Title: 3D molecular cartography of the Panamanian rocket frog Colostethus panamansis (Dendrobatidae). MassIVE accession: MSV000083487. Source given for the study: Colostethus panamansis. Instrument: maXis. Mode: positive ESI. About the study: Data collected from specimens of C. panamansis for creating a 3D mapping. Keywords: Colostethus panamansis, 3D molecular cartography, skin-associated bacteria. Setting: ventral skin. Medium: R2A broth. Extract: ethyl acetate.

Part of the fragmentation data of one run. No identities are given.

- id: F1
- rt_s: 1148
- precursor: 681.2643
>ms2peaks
105.880 | 24
116.073 | 15
123.048 | 22
145.092 | 23
173.080 | 24
184.040 | 15
185.071 | 19
207.097 | 23
211.103 | 18
217.168 | 14
221.060 | 20
232.092 | 16
242.084 | 15
247.201 | 17
253.115 | 14
280.100 | 19
287.172 | 16
305.174 | 17
325.127 | 14
335.233 | 24
341.183 | 16
365.157 | 36
369.220 | 32
372.120 | 15
380.185 | 20
385.235 | 16
400.149 | 19
431.221 | 14
437.192 | 17
545.271 | 23
551.207 | 18
568.202 | 15
591.286 | 100
635.277 | 38
636.292 | 18
679.444 | 26
//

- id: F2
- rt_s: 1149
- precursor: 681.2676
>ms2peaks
103.040 | 4
111.077 | 4
124.088 | 5
153.050 | 3
165.075 | 3
170.029 | 4
187.042 | 3
195.031 | 3
195.073 | 3
195.190 | 3
207.096 | 3
209.128 | 3
229.104 | 3
261.076 | 3
265.171 | 3
270.254 | 3
299.207 | 3
338.118 | 3
351.218 | 3
353.215 | 3
369.235 | 4
380.207 | 3
383.211 | 3
409.187 | 3
409.221 | 3
419.243 | 3
420.122 | 3
492.134 | 3
528.461 | 3
545.261 | 7
553.096 | 3
591.278 | 20
592.278 | 6
593.272 | 4
635.285 | 4
681.272 | 100
//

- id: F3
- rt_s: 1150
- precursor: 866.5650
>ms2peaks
95.084 | 7
142.864 | 3
145.999 | 4
156.103 | 3
170.082 | 6
188.091 | 5
220.037 | 10
237.118 | 4
304.078 | 14
313.275 | 4
325.272 | 4
348.093 | 4
532.301 | 7
563.506 | 100
564.403 | 3
564.503 | 31
565.492 | 7
567.476 | 3
567.515 | 4
754.820 | 4
782.533 | 7
816.599 | 3
863.311 | 4
866.574 | 4
//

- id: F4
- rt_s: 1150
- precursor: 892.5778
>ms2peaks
135.115 | 3
149.130 | 3
188.094 | 10
193.008 | 3
206.018 | 3
220.035 | 14
227.023 | 4
265.115 | 5
286.068 | 7
289.116 | 4
304.082 | 4
309.279 | 4
326.087 | 3
351.141 | 7
358.909 | 3
382.888 | 4
401.218 | 3
442.317 | 3
496.084 | 3
511.150 | 4
537.827 | 4
570.190 | 3
575.507 | 4
589.081 | 3
589.523 | 100
590.521 | 55
591.507 | 9
593.525 | 6
594.550 | 7
659.412 | 3
798.397 | 3
808.537 | 5
892.576 | 3
//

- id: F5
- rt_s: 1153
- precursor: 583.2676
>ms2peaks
115.072 | 4
120.077 | 4
147.075 | 5
170.148 | 5
173.060 | 4
174.125 | 4
183.111 | 5
188.078 | 4
188.201 | 5
190.122 | 4
193.117 | 4
245.083 | 4
280.126 | 4
280.282 | 5
315.237 | 4
327.166 | 4
332.969 | 6
342.126 | 4
362.144 | 5
366.110 | 4
372.274 | 4
383.235 | 5
413.980 | 5
424.117 | 4
435.279 | 4
468.208 | 4
489.071 | 3
501.315 | 5
522.244 | 4
537.271 | 10
538.265 | 5
547.211 | 4
556.870 | 3
558.010 | 12
559.010 | 3
583.270 | 100
//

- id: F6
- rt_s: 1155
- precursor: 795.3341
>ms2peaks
115.037 | 4
169.084 | 3
173.081 | 4
203.081 | 3
208.145 | 3
218.072 | 4
226.050 | 3
252.993 | 4
255.078 | 3
258.179 | 4
268.069 | 3
288.152 | 5
289.154 | 3
325.092 | 3
333.983 | 3
349.108 | 4
386.279 | 3
389.086 | 3
393.144 | 4
409.199 | 4
436.106 | 3
468.102 | 3
478.124 | 4
499.241 | 4
531.191 | 4
577.033 | 3
623.376 | 3
629.514 | 3
640.917 | 3
703.336 | 7
705.342 | 10
706.356 | 4
749.360 | 6
793.142 | 3
793.500 | 5
795.341 | 100
//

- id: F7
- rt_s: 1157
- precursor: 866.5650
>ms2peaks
137.135 | 3
164.008 | 5
170.072 | 3
188.097 | 9
220.037 | 11
233.228 | 4
239.238 | 13
268.051 | 5
370.169 | 3
381.301 | 4
415.100 | 3
427.226 | 4
496.961 | 4
500.112 | 3
563.503 | 100
564.509 | 46
565.494 | 9
566.483 | 3
566.523 | 3
567.488 | 10
568.561 | 3
574.310 | 3
782.539 | 4
830.558 | 3
831.531 | 3
863.410 | 3
866.567 | 4
//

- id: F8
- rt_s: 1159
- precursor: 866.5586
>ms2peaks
95.088 | 4
109.103 | 5
122.940 | 3
154.027 | 4
165.163 | 4
177.168 | 5
188.090 | 5
206.102 | 3
220.036 | 4
268.060 | 5
286.076 | 4
304.082 | 6
382.202 | 3
563.503 | 100
564.508 | 32
565.504 | 12
567.497 | 4
640.018 | 4
866.550 | 3
//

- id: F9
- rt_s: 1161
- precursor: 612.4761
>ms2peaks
97.026 | 9
107.082 | 6
114.056 | 16
115.056 | 8
131.031 | 6
132.069 | 14
132.101 | 8
137.052 | 6
160.100 | 8
203.128 | 6
209.188 | 26
210.191 | 7
211.092 | 7
267.093 | 10
269.094 | 6
272.101 | 8
273.260 | 9
275.106 | 7
280.228 | 6
281.095 | 7
295.139 | 11
298.118 | 6
306.109 | 6
322.235 | 46
323.239 | 23
327.314 | 7
338.239 | 6
340.246 | 100
341.254 | 6
358.274 | 11
377.119 | 9
463.175 | 8
493.246 | 9
559.995 | 7
564.177 | 7
566.246 | 6
//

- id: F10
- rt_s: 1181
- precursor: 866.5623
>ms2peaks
103.075 | 7
104.070 | 4
109.103 | 6
111.114 | 4
117.091 | 4
135.119 | 3
151.145 | 4
188.095 | 6
206.099 | 4
219.007 | 3
220.035 | 10
235.160 | 3
256.080 | 3
268.052 | 6
286.069 | 5
304.078 | 6
332.131 | 3
462.022 | 3
464.749 | 4
554.011 | 67
555.008 | 13
556.007 | 5
561.478 | 5
563.504 | 100
564.494 | 33
565.515 | 12
567.496 | 6
580.483 | 3
598.040 | 3
652.415 | 3
782.522 | 6
864.345 | 3
//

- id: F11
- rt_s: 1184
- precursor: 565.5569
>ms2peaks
117.093 | 7
126.065 | 5
147.117 | 6
151.146 | 5
165.166 | 5
173.080 | 5
181.089 | 6
193.085 | 5
207.074 | 6
229.045 | 7
236.176 | 6
259.105 | 8
260.172 | 5
281.294 | 19
282.277 | 100
293.201 | 5
296.293 | 5
299.305 | 30
300.305 | 7
309.330 | 17
310.312 | 93
311.313 | 29
312.323 | 7
315.939 | 5
316.957 | 6
325.120 | 6
327.336 | 16
328.339 | 13
347.194 | 5
410.061 | 6
433.170 | 7
435.271 | 5
459.346 | 5
477.214 | 8
562.083 | 6
563.254 | 5
//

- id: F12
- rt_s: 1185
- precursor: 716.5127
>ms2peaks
109.104 | 7
121.099 | 8
123.119 | 3
135.115 | 7
164.006 | 4
237.225 | 6
265.247 | 6
280.258 | 4
339.286 | 4
563.505 | 3
573.492 | 3
575.506 | 100
576.505 | 34
577.513 | 22
578.524 | 4
//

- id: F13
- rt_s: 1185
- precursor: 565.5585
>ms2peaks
120.039 | 5
121.098 | 5
131.042 | 5
135.020 | 5
136.059 | 7
136.086 | 5
149.134 | 6
167.025 | 5
173.093 | 4
181.065 | 5
189.085 | 5
202.087 | 4
229.057 | 9
237.062 | 4
254.981 | 4
255.112 | 7
263.062 | 5
265.145 | 5
267.037 | 4
281.294 | 11
282.280 | 95
283.281 | 9
299.304 | 10
300.303 | 6
303.109 | 5
309.326 | 6
310.310 | 100
311.315 | 23
315.991 | 5
327.335 | 23
328.349 | 5
373.202 | 4
475.197 | 5
477.206 | 6
529.248 | 5
563.325 | 5
//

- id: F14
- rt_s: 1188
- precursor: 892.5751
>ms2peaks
115.078 | 4
131.103 | 4
167.149 | 4
178.027 | 4
206.102 | 4
214.177 | 3
220.039 | 17
232.055 | 3
233.226 | 6
250.047 | 7
265.105 | 5
265.251 | 8
268.054 | 6
279.237 | 4
286.056 | 4
304.091 | 5
309.006 | 5
326.064 | 6
336.335 | 3
357.048 | 3
399.995 | 3
428.192 | 4
484.162 | 5
509.217 | 4
523.217 | 3
577.527 | 3
587.944 | 3
589.514 | 100
590.522 | 44
591.523 | 17
593.507 | 8
593.554 | 4
594.549 | 3
797.790 | 3
809.543 | 6
864.357 | 4
//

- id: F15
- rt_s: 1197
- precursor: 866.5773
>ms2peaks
134.066 | 6
137.103 | 10
141.050 | 7
142.046 | 7
188.090 | 22
206.094 | 7
218.032 | 8
220.045 | 12
228.057 | 8
230.969 | 7
281.141 | 7
294.268 | 6
297.275 | 8
303.061 | 8
305.173 | 6
325.270 | 6
330.176 | 6
341.040 | 7
362.002 | 7
362.192 | 8
410.017 | 7
480.341 | 7
524.464 | 6
549.493 | 8
554.011 | 14
563.499 | 100
564.507 | 40
565.502 | 6
566.496 | 7
567.405 | 6
571.238 | 9
595.380 | 6
610.292 | 7
660.171 | 6
782.535 | 16
851.473 | 6
//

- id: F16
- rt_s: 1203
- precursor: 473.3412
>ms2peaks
123.127 | 6
151.069 | 5
165.100 | 6
169.087 | 5
169.120 | 4
174.027 | 5
176.099 | 4
179.073 | 5
201.967 | 4
224.979 | 5
229.070 | 4
236.996 | 5
243.073 | 4
293.081 | 4
299.255 | 4
309.144 | 4
331.232 | 4
343.241 | 4
373.857 | 4
387.235 | 5
429.279 | 5
471.240 | 4
471.330 | 22
473.344 | 100
//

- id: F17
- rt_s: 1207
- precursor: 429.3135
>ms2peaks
154.977 | 8
158.889 | 7
158.963 | 11
160.901 | 5
166.126 | 7
172.011 | 5
172.982 | 10
175.035 | 6
193.160 | 5
210.128 | 5
213.131 | 7
226.960 | 6
239.147 | 7
289.118 | 6
298.165 | 20
311.283 | 5
315.136 | 6
354.178 | 8
359.111 | 6
364.084 | 5
368.136 | 6
371.157 | 18
371.217 | 8
382.245 | 6
382.307 | 5
383.229 | 6
384.156 | 6
387.178 | 6
389.165 | 7
390.160 | 6
404.166 | 6
427.301 | 65
429.314 | 100
//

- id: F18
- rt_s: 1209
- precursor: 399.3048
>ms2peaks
153.128 | 5
169.030 | 4
197.034 | 6
203.070 | 6
206.040 | 4
210.093 | 4
216.913 | 6
218.038 | 4
229.159 | 4
243.061 | 4
291.170 | 10
336.223 | 19
337.224 | 6
347.177 | 4
365.145 | 5
397.285 | 15
399.309 | 100
//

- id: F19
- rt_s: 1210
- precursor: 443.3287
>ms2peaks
96.089 | 4
131.006 | 4
164.993 | 3
173.072 | 4
177.082 | 4
179.066 | 6
180.897 | 3
183.153 | 4
187.031 | 4
192.136 | 4
195.975 | 4
199.136 | 4
217.089 | 5
227.118 | 4
228.131 | 3
233.120 | 3
236.920 | 3
236.987 | 4
247.024 | 3
251.028 | 4
298.088 | 3
315.181 | 3
316.201 | 6
341.185 | 3
351.207 | 3
372.167 | 4
373.205 | 4
377.216 | 3
381.069 | 3
399.240 | 4
427.156 | 3
441.323 | 14
443.333 | 100
//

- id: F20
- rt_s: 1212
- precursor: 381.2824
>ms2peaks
107.968 | 8
111.066 | 6
112.074 | 40
126.091 | 9
134.095 | 7
157.137 | 8
158.995 | 6
168.051 | 6
168.099 | 6
176.069 | 6
178.115 | 6
184.040 | 9
188.119 | 6
233.977 | 8
234.110 | 34
235.109 | 6
236.127 | 18
247.013 | 6
250.164 | 7
252.131 | 7
254.107 | 6
256.071 | 6
271.176 | 6
279.173 | 17
279.218 | 6
291.168 | 28
292.181 | 6
295.199 | 8
308.240 | 8
318.205 | 7
334.193 | 10
336.227 | 60
337.235 | 11
351.236 | 6
352.275 | 6
381.285 | 100
//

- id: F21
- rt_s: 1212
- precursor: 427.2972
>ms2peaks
131.005 | 29
143.051 | 28
158.965 | 100
162.052 | 23
164.920 | 35
164.994 | 22
171.023 | 22
175.031 | 28
176.063 | 22
181.082 | 37
195.109 | 23
215.091 | 21
257.182 | 26
270.168 | 26
277.226 | 26
291.208 | 35
294.215 | 30
298.175 | 34
303.112 | 25
313.215 | 39
328.125 | 23
359.105 | 29
383.222 | 47
395.269 | 25
410.290 | 23
425.218 | 21
425.287 | 21
//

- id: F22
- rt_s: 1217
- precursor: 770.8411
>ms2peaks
158.963 | 9
226.950 | 100
294.934 | 5
362.924 | 17
430.912 | 16
498.890 | 3
//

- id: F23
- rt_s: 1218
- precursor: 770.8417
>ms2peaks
158.962 | 13
226.951 | 100
294.936 | 7
362.926 | 20
363.922 | 3
430.911 | 17
//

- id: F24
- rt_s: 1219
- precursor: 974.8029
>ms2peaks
158.961 | 5
200.947 | 3
226.952 | 100
227.955 | 3
294.942 | 14
352.896 | 4
362.927 | 68
363.924 | 4
377.246 | 6
430.914 | 93
431.915 | 7
432.916 | 5
498.901 | 22
513.222 | 3
556.856 | 6
566.891 | 21
634.876 | 15
702.865 | 10
770.848 | 6
//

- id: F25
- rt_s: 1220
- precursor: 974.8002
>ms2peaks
158.964 | 13
216.925 | 4
226.950 | 100
227.960 | 5
294.937 | 16
362.926 | 66
377.246 | 5
420.895 | 4
430.913 | 91
431.913 | 6
432.925 | 4
498.904 | 31
499.921 | 5
513.219 | 4
556.866 | 4
566.888 | 26
634.872 | 11
702.860 | 14
//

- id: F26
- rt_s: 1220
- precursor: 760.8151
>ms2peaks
148.937 | 3
158.964 | 11
184.076 | 3
200.951 | 7
216.921 | 46
217.925 | 3
218.921 | 13
226.949 | 100
242.925 | 4
282.982 | 4
284.908 | 7
286.913 | 4
294.939 | 4
336.929 | 4
352.893 | 27
352.980 | 3
354.891 | 4
356.898 | 4
362.911 | 4
404.916 | 4
420.886 | 8
430.919 | 15
476.082 | 4
488.865 | 8
555.483 | 3
692.983 | 4
//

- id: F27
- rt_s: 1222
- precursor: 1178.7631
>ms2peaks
106.952 | 12
158.963 | 27
162.056 | 7
226.951 | 100
294.942 | 6
312.038 | 5
362.927 | 39
378.898 | 8
412.846 | 5
428.823 | 6
430.916 | 73
431.912 | 7
498.898 | 48
499.163 | 6
499.898 | 6
513.212 | 6
538.805 | 6
556.884 | 9
566.890 | 51
567.895 | 7
569.879 | 6
634.881 | 43
635.889 | 7
679.921 | 6
692.842 | 10
702.868 | 51
703.864 | 6
770.847 | 50
771.858 | 13
819.148 | 6
838.822 | 14
906.807 | 23
907.825 | 7
937.579 | 8
974.806 | 9
1100.761 | 6
//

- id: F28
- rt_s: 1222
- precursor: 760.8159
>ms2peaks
158.964 | 23
200.946 | 4
216.921 | 56
218.922 | 10
226.950 | 100
227.957 | 5
228.948 | 4
284.921 | 4
294.933 | 11
352.895 | 12
362.928 | 16
420.883 | 12
422.884 | 3
430.900 | 9
488.864 | 3
490.896 | 3
556.040 | 3
556.872 | 4
610.048 | 3
691.538 | 6
//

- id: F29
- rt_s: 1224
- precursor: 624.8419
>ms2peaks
158.964 | 4
216.922 | 6
226.950 | 9
455.992 | 4
477.991 | 4
540.005 | 13
558.019 | 6
622.028 | 100
623.035 | 15
//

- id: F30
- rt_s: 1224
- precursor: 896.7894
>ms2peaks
120.983 | 6
121.021 | 5
158.964 | 11
216.925 | 27
218.923 | 10
219.059 | 6
226.950 | 100
235.004 | 5
242.919 | 11
284.911 | 9
294.935 | 17
301.235 | 6
309.128 | 6
326.063 | 8
336.921 | 7
352.896 | 54
354.907 | 11
362.922 | 22
363.927 | 7
394.934 | 6
420.886 | 55
420.997 | 5
422.881 | 9
430.915 | 24
481.118 | 5
481.207 | 5
488.870 | 25
514.234 | 7
556.862 | 9
556.901 | 7
590.523 | 16
593.530 | 7
624.853 | 6
692.858 | 7
759.415 | 5
761.490 | 6
//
